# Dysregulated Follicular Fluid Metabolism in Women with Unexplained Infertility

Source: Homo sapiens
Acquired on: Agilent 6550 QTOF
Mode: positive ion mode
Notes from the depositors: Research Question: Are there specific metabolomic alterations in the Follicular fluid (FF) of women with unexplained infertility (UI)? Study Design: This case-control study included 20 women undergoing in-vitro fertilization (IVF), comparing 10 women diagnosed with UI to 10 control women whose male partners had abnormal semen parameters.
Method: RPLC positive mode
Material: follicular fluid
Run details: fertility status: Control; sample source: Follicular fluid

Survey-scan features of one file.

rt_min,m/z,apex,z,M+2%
17.15,149.941,9.9e2,-,-
17.15,165.088,9.9e2,-,-
17.15,540.296,9.4e2,-,-
17.15,248.803,8.9e2,-,-
17.15,306.761,8.8e2,-,-
17.15,177.124,6.3e2,-,-
17.15,322.043,6.2e2,-,-
17.20,146.992,2.0e3,-,-
17.20,190.845,1.3e3,-,-
17.20,132.100,1.0e3,-,-
17.20,368.713,1.0e3,-,-
17.20,175.115,9.9e2,-,-
17.20,134.884,9.8e2,-,-
17.20,195.061,8.1e2,-,-
17.20,217.166,7.1e2,-,-
17.20,131.083,6.8e2,-,-
17.20,132.899,6.7e2,-,-
17.25,194.114,6.5e3,-,-
17.25,144.099,5.8e3,1,-
17.25,100.075,5.2e3,-,-
17.25,125.984,2.1e3,-,-
17.25,184.025,1.9e3,-,-
17.25,144.995,1.5e3,-,-
17.25,333.099,1.5e3,-,-
17.25,178.120,1.1e3,-,-
17.25,172.167,1.0e3,-,-
17.25,201.098,9.6e2,-,-
17.25,203.044,8.5e2,-,-
17.25,310.306,7.4e2,-,-
17.25,256.817,7.0e2,-,-
17.25,127.120,6.2e2,-,-
17.25,146.089,4.1e2,-,-
17.30,113.105,3.3e3,-,-
17.30,172.003,1.1e3,-,-
17.30,181.009,8.5e2,-,-
17.30,161.010,8.0e2,-,-
17.30,231.050,7.2e2,-,-
17.30,165.050,7.0e2,-,-
17.30,248.980,6.7e2,-,-
17.30,210.109,6.5e2,-,-
17.30,116.972,5.6e2,-,-
17.30,235.090,5.3e2,-,-
17.30,149.130,3.9e2,-,-
17.33,150.940,1.9e3,-,-
17.33,146.058,1.1e3,-,-
17.33,144.980,9.5e2,-,-
17.33,172.953,5.7e2,-,-
17.33,145.997,4.4e2,-,-
17.40,175.015,5.8e3,-,-
17.40,195.033,2.7e3,-,-
17.40,133.042,1.8e3,-,-
17.40,168.049,1.1e3,-,-
17.40,161.070,1.1e3,-,-
17.40,190.939,1.1e3,-,-
17.40,250.980,1.0e3,-,-
17.40,205.079,9.6e2,-,-
17.40,179.988,9.6e2,-,-
17.40,157.973,7.5e2,-,-
17.40,111.982,6.9e2,-,-
17.40,185.994,5.5e2,-,-
17.40,170.960,5.1e2,-,-
17.40,326.958,5.0e2,-,-
17.40,160.971,4.9e2,-,-
17.40,306.905,4.6e2,-,-
17.40,196.959,4.2e2,-,-
17.40,317.235,3.9e2,-,-
17.46,163.033,1.1e4,1,-
17.46,160.052,7.0e3,-,-
17.46,209.073,5.8e3,-,-
17.46,197.028,4.2e3,-,-
17.46,161.037,4.0e3,-,-
17.46,147.021,3.1e3,-,-
17.46,193.078,3.0e3,-,-
17.46,101.017,2.9e3,-,-
17.46,211.018,2.8e3,-,-
17.46,137.036,2.4e3,-,-
17.46,189.031,2.1e3,-,-
17.46,161.050,2.0e3,-,-
17.46,191.082,1.7e3,-,-
17.46,139.034,1.6e3,-,-
17.46,137.061,1.3e3,-,-
17.46,135.041,1.2e3,-,-
17.46,207.058,1.2e3,-,-
17.46,149.034,1.2e3,-,-
17.46,219.113,1.1e3,-,-
17.46,159.059,1.1e3,-,-
17.46,173.054,1.1e3,-,-
17.46,250.978,1.0e3,-,-
17.46,102.011,9.1e2,-,-
17.46,193.045,9.0e2,-,-
17.46,199.974,8.8e2,-,-
17.46,242.919,7.7e2,-,-
17.46,138.989,7.4e2,-,-
17.46,136.992,7.0e2,-,-
17.46,121.006,6.8e2,-,-
17.46,189.067,5.6e2,-,-
17.46,223.088,5.6e2,-,-
17.46,378.887,5.5e2,-,-
17.46,231.025,5.2e2,-,-
17.46,400.855,5.0e2,-,-
17.46,284.926,4.6e2,-,-
17.46,203.081,4.5e2,-,-
17.46,268.918,4.5e2,-,-
17.46,269.032,4.3e2,-,-
17.46,202.932,4.2e2,-,-
17.46,105.030,3.3e2,-,-
17.52,197.002,2.0e4,-,-
17.52,162.048,7.5e3,-,-
17.52,255.044,5.8e3,-,-
17.52,207.077,2.9e3,-,-
17.52,213.014,2.8e3,-,-
17.52,221.109,2.1e3,-,-
17.52,221.074,1.8e3,-,-
17.52,156.975,1.6e3,-,-
17.52,273.010,1.5e3,-,-
17.52,219.094,1.4e3,-,-
17.52,175.088,1.4e3,-,-
17.52,200.999,1.3e3,-,-
17.52,182.058,1.1e3,-,-
17.52,192.933,1.1e3,-,-
17.52,328.954,1.0e3,-,-
17.52,204.060,8.9e2,-,-
17.52,334.019,8.8e2,-,-
17.52,360.930,8.7e2,-,-
17.52,180.949,7.2e2,-,-
17.52,103.954,6.7e2,-,-
17.52,268.944,6.6e2,-,-
17.52,208.949,5.7e2,-,-
17.52,271.074,5.5e2,-,-
17.52,123.002,5.4e2,-,-
17.52,158.016,5.2e2,-,-
17.52,140.032,5.1e2,-,-
17.52,418.902,5.0e2,-,-
17.52,192.059,4.6e2,-,-
17.52,147.946,4.3e2,-,-
17.52,334.984,3.9e2,-,-
17.52,279.227,3.4e2,-,-
17.56,257.040,2.0e4,-,-
17.56,199.998,4.9e3,-,-
17.56,239.048,3.4e3,-,-
17.56,259.053,3.3e3,1,-
17.56,239.028,2.8e3,-,-
17.56,217.012,2.7e3,-,-
17.56,117.047,2.5e3,-,-
17.56,214.969,2.3e3,-,-
17.56,198.003,2.3e3,-,-
17.56,237.033,2.2e3,-,-
17.56,287.049,2.0e3,1,-
17.56,238.029,1.6e3,-,-
17.56,112.967,1.6e3,-,-
17.56,108.043,1.5e3,-,-
17.56,241.045,1.4e3,-,-
17.56,204.004,1.2e3,-,-
17.56,129.969,9.2e2,-,-
17.56,320.895,8.0e2,-,-
17.56,120.052,7.9e2,-,-
17.56,129.100,7.9e2,-,-
17.56,270.913,7.5e2,-,-
17.56,171.055,7.2e2,-,-
17.56,181.984,6.6e2,-,-
17.56,319.013,6.5e2,-,-
17.56,224.997,6.4e2,-,-
17.56,138.962,6.0e2,-,-
17.56,280.907,5.8e2,-,-
17.56,326.912,5.7e2,-,-
17.56,183.001,5.1e2,-,-
17.56,190.066,4.9e2,-,-
17.56,386.927,4.0e2,-,-
17.56,298.917,3.6e2,-,-
17.56,252.970,3.5e2,-,-
17.61,258.039,3.0e3,-,-
17.61,200.997,2.2e3,-,-
17.61,240.025,2.2e3,-,-
17.61,274.979,2.1e3,-,-
17.61,317.008,1.8e3,-,-
17.61,333.021,1.7e3,-,-
17.61,329.025,1.6e3,-,-
17.61,316.966,1.3e3,-,-
17.61,227.012,1.0e3,-,-
17.61,118.063,1.0e3,-,-
17.61,275.005,9.2e2,-,-
17.61,434.852,8.1e2,-,-
17.61,238.990,7.5e2,-,-
17.61,285.054,6.8e2,-,-
17.61,210.076,6.5e2,-,-
17.61,122.023,6.4e2,-,-
17.61,214.013,6.2e2,-,-
17.61,184.985,5.1e2,-,-
17.61,140.961,4.7e2,-,-
17.61,297.087,4.1e2,-,-
17.61,221.019,3.7e2,-,-
17.67,276.975,3.8e3,-,-
17.67,376.894,1.9e3,-,-
17.67,229.008,1.5e3,-,-
17.67,128.998,1.4e3,-,-
17.67,112.976,1.3e3,-,-
17.67,256.044,1.2e3,-,-
17.67,216.966,1.1e3,-,-
17.67,202.997,8.7e2,-,-
17.67,191.966,8.5e2,-,-
17.67,199.086,8.3e2,-,-
17.67,178.991,8.2e2,-,-
17.67,331.022,5.8e2,-,-
17.67,258.967,5.5e2,-,-
17.67,235.069,4.9e2,-,-
17.67,297.070,4.7e2,-,-
17.67,174.951,4.7e2,-,-
17.67,253.212,3.2e2,-,-
17.68,187.002,1.7e3,-,-
17.68,178.994,9.8e2,-,-
17.68,154.987,9.6e2,-,-
17.68,277.973,8.5e2,-,-
17.68,275.978,7.1e2,-,-
17.68,241.952,5.9e2,-,-
17.68,377.893,4.2e2,-,-
17.68,302.957,3.9e2,-,-
17.73,206.984,2.2e3,-,-
17.73,189.968,1.9e3,-,-
17.73,172.011,1.8e3,-,-
17.73,159.970,1.7e3,-,-
17.73,335.035,1.2e3,1,-
17.73,215.013,1.0e3,-,-
17.73,155.972,9.5e2,-,-
17.73,256.968,6.9e2,-,-
17.73,153.066,5.9e2,-,-
17.73,183.003,5.3e2,-,-
17.73,183.911,5.2e2,-,-
17.73,100.955,5.1e2,-,-
17.73,318.250,4.2e2,-,-
17.73,285.293,3.5e2,-,-
17.77,141.957,3.2e3,-,-
17.77,131.927,1.9e3,-,-
17.77,159.042,1.3e3,-,-
17.77,114.062,9.1e2,-,-
17.77,208.981,8.2e2,-,-
17.77,258.925,8.0e2,-,-
17.77,278.967,8.0e2,-,-
17.77,147.981,7.5e2,-,-
17.77,317.963,7.4e2,-,-
17.77,114.946,4.2e2,-,-
17.83,191.937,6.7e2,-,-
17.83,144.062,6.1e2,-,-
17.83,198.092,5.5e2,-,-
17.83,245.096,4.9e2,-,-
17.83,334.943,4.6e2,-,-
17.83,225.063,4.0e2,-,-
17.83,216.022,3.7e2,-,-
17.85,157.972,8.5e2,-,-
17.85,133.099,5.1e2,-,-
17.85,297.996,4.9e2,-,-
17.85,188.008,4.7e2,-,-
17.85,155.068,4.7e2,-,-
17.85,115.980,4.4e2,-,-
17.85,358.873,4.0e2,-,-
17.85,103.037,3.2e2,-,-
17.85,128.106,3.0e2,-,-
17.89,300.960,9.5e2,-,-
17.89,131.116,8.6e2,-,-
17.89,128.949,6.9e2,-,-
17.89,160.001,5.9e2,-,-
17.89,144.979,5.4e2,-,-
17.89,212.016,5.0e2,-,-
17.89,207.983,4.6e2,-,-
17.96,173.010,1.0e3,-,-
17.96,145.964,1.0e3,-,-
17.96,164.921,8.9e2,-,-
17.96,239.971,6.0e2,-,-
17.96,182.981,4.7e2,-,-
17.96,189.063,4.4e2,-,-
18.01,169.988,1.7e3,-,-
18.01,109.038,1.2e3,-,-
18.01,173.052,1.0e3,-,-
18.01,219.020,5.8e2,-,-
18.01,102.053,5.8e2,-,-
18.01,193.156,3.5e2,-,-
18.01,216.940,3.3e2,-,-
18.01,140.988,3.3e2,-,-
18.03,189.018,1.3e3,-,-
18.03,170.991,5.1e2,-,-
18.03,229.065,4.8e2,-,-
18.03,134.059,4.8e2,-,-
18.03,121.006,4.1e2,-,-
18.03,334.908,3.6e2,-,-
18.03,284.929,3.4e2,-,-
18.03,220.089,3.1e2,-,-
18.04,137.065,1.7e3,-,-
18.04,378.934,5.7e2,-,-
18.04,235.072,5.4e2,-,-
18.04,391.279,5.2e2,-,-
18.04,116.010,4.4e2,-,-
18.04,257.095,3.3e2,-,-
18.06,133.983,9.8e2,-,-
18.06,128.069,7.7e2,-,-
18.06,157.050,7.1e2,-,-
18.06,203.048,6.9e2,-,-
18.06,510.832,4.5e2,-,-
18.06,245.918,3.7e2,-,-
18.06,290.990,3.7e2,-,-
18.06,205.035,3.3e2,-,-
18.11,123.042,1.3e3,-,-
18.11,155.037,1.1e3,-,-
18.11,120.047,9.2e2,-,-
18.11,215.087,7.7e2,-,-
18.11,171.979,6.1e2,-,-
18.11,165.016,4.6e2,-,-
18.11,486.794,3.8e2,-,-
18.18,129.053,8.5e2,-,-
18.18,148.038,8.1e2,-,-
18.18,112.998,4.1e2,-,-
18.18,150.983,3.9e2,-,-
18.18,146.977,3.9e2,-,-
18.18,188.006,3.9e2,-,-
18.18,169.014,3.1e2,-,-
18.19,313.269,6.1e2,-,-
18.19,200.089,5.5e2,-,-
18.19,195.060,4.9e2,-,-
18.19,209.113,4.5e2,-,-
18.19,107.024,4.2e2,-,-
18.19,214.082,3.8e2,-,-
18.19,106.064,3.7e2,-,-
18.21,189.033,1.1e3,-,-
18.21,100.037,8.9e2,-,-
18.21,357.056,5.0e2,-,-
18.21,206.020,4.8e2,-,-
18.21,120.101,3.8e2,-,-
18.21,429.367,3.6e2,-,-
18.21,334.944,3.6e2,-,-
18.21,302.824,3.2e2,-,-
18.23,250.982,6.3e2,-,-
18.23,136.039,5.2e2,-,-
18.23,201.099,5.1e2,-,-
18.24,180.987,6.0e2,-,-
18.24,226.890,5.4e2,-,-
18.24,101.059,5.0e2,-,-
18.24,147.114,4.1e2,-,-
18.26,128.057,9.8e2,-,-
18.26,281.089,4.0e2,-,-
18.26,285.054,3.8e2,-,-
18.26,326.043,3.2e2,-,-
18.32,171.057,6.3e2,-,-
18.32,182.984,4.8e2,-,-
18.32,244.866,4.8e2,-,-
18.32,362.860,3.4e2,-,-
18.32,259.111,3.1e2,-,-
18.36,114.015,1.6e3,-,-
18.36,165.051,8.4e2,-,-
18.36,101.992,7.6e2,-,-
18.36,109.026,4.1e2,-,-
18.36,213.068,3.9e2,-,-
18.36,145.997,3.6e2,-,-
18.36,360.698,3.5e2,-,-
18.40,123.052,1.9e3,-,-
18.40,146.059,8.1e2,-,-
18.40,111.967,5.7e2,-,-
18.40,216.024,5.0e2,-,-
18.40,297.997,4.7e2,-,-
18.40,194.011,4.4e2,-,-
18.40,300.827,4.1e2,-,-
18.40,304.822,3.5e2,-,-
18.42,108.055,2.1e3,-,-
18.42,133.983,9.5e2,-,-
18.42,369.347,8.4e2,-,-
18.42,275.006,4.8e2,-,-
18.42,255.103,4.5e2,-,-
18.42,281.243,4.3e2,-,-
18.46,189.029,1.1e3,-,-
18.46,245.096,5.7e2,-,-
18.46,135.968,5.0e2,-,-
18.46,358.869,4.3e2,-,-
18.46,110.974,3.9e2,-,-
18.46,100.955,3.8e2,-,-
18.46,238.097,3.6e2,-,-
18.46,169.014,3.4e2,-,-
18.46,123.002,3.2e2,-,-
18.50,284.931,5.3e2,-,-
18.50,178.105,5.2e2,-,-
18.50,334.944,4.1e2,-,-
18.50,245.918,3.6e2,-,-
18.50,268.917,3.6e2,-,-
18.55,158.014,7.3e2,-,-
18.55,150.982,5.4e2,-,-
18.55,302.824,4.9e2,-,-
18.55,278.969,4.8e2,-,-
18.55,923.002,4.6e2,-,-
18.55,102.968,4.4e2,-,-
18.55,174.074,4.3e2,-,-
18.55,241.952,4.3e2,-,-
18.55,189.068,4.0e2,-,-
18.55,343.963,3.7e2,-,-
18.55,124.084,3.2e2,-,-
18.57,119.047,1.9e3,-,-
18.57,173.047,1.5e3,-,-
18.57,171.054,5.4e2,-,-
18.57,149.997,4.2e2,-,-
18.57,317.240,4.1e2,-,-
18.57,114.965,3.9e2,-,-
18.57,304.906,3.9e2,-,-
18.58,182.064,6.5e2,-,-
18.58,158.073,6.0e2,-,-
18.58,205.039,4.2e2,-,-
